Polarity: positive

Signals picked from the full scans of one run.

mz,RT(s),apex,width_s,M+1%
726.468,865,1.1e2,13,45
717.410,865,7.7e1,9,-
718.444,865,6.8e1,12,-
533.372,865,5.5e1,16,44
703.282,865,4.1e1,3,-
717.418,866,7.1e1,11,-
640.275,866,3.9e1,3,-
752.493,866,6.9e1,17,-
515.370,867,1.0e2,4,-
245.879,867,4.8e1,27,-
117.961,867,3.9e1,18,-
671.296,867,6.3e1,5,-
687.283,868,5.0e1,5,-
835.410,869,5.0e1,4,-
744.465,869,3.6e1,4,-
829.475,870,6.0e1,3,-
607.291,871,4.3e1,4,-
794.501,871,1.2e2,12,-
636.255,871,3.4e1,7,-
818.469,872,1.3e2,20,-
815.436,872,8.4e1,6,-
835.422,872,5.7e1,2,-
822.530,872,4.4e1,5,52
807.427,872,4.1e1,4,-
732.555,872,3.8e1,15,-
797.513,872,7.7e1,15,-
517.346,872,4.9e1,9,-
661.400,872,4.6e1,8,-
760.470,873,4.8e1,8,-
741.446,873,3.5e1,4,60
795.503,873,7.7e1,8,-
418.698,873,7.5e1,13,-
785.485,873,5.1e1,10,-
631.394,873,4.2e1,19,-
775.425,873,3.3e1,18,-
637.261,874,8.1e1,8,-
803.472,874,7.3e1,5,-
419.197,874,6.5e1,14,-
834.432,874,3.6e1,6,-
145.954,874,3.5e1,10,-
613.478,874,3.4e1,5,-
657.448,874,3.8e1,7,-
177.053,875,8.0e1,32,-
634.412,875,7.7e1,4,-
619.420,875,4.5e1,15,-
623.393,875,3.3e1,9,-
583.415,875,9.1e1,13,-
620.254,875,7.3e1,6,-
777.461,875,5.2e1,10,-
989.541,875,5.2e1,12,-
140.992,875,4.4e1,8,-
607.292,875,3.6e1,7,44
663.394,875,3.5e1,7,-
625.439,876,7.8e1,16,45
461.318,876,6.3e1,6,33
602.428,876,6.2e1,9,-
656.426,876,4.6e1,7,-
365.237,876,4.5e1,6,-
687.286,876,4.0e1,4,-
391.276,876,3.3e1,4,-
824.535,876,6.5e1,9,-
512.237,876,4.7e1,7,-
822.516,876,4.2e1,4,-
820.483,876,3.3e1,3,-
631.404,877,5.2e1,7,-
736.484,877,4.8e1,15,-
786.468,877,3.8e1,3,-
783.490,877,3.4e1,10,-
501.352,877,7.6e1,13,-
829.507,877,5.8e1,8,-
760.452,877,5.6e1,3,-
585.433,878,4.9e1,8,-
512.231,878,4.7e1,18,-
762.493,878,3.5e1,3,-
674.454,878,3.5e1,11,-
640.275,878,3.4e1,5,-
584.421,878,8.3e1,10,-
875.500,878,5.1e1,6,-
383.253,878,3.8e1,11,-
335.261,879,4.2e1,4,-
761.463,879,9.3e1,5,-
637.267,879,5.7e1,7,-
727.467,879,3.6e1,4,-
502.358,879,3.4e1,7,-
656.281,879,3.3e1,9,-
618.420,880,1.1e2,13,-
819.462,880,6.0e1,5,-
328.245,880,5.9e1,7,-
643.457,880,5.6e1,9,51
803.482,880,5.5e1,13,-
602.418,880,5.0e1,5,-
635.405,880,3.4e1,4,-
670.278,880,3.3e1,6,-
759.426,880,1.2e2,3,-
497.308,880,1.1e2,13,-
721.444,880,9.8e1,5,-
673.455,880,6.6e1,9,-
787.461,880,5.2e1,9,-
649.400,880,4.9e1,18,-
419.205,880,4.5e1,9,-
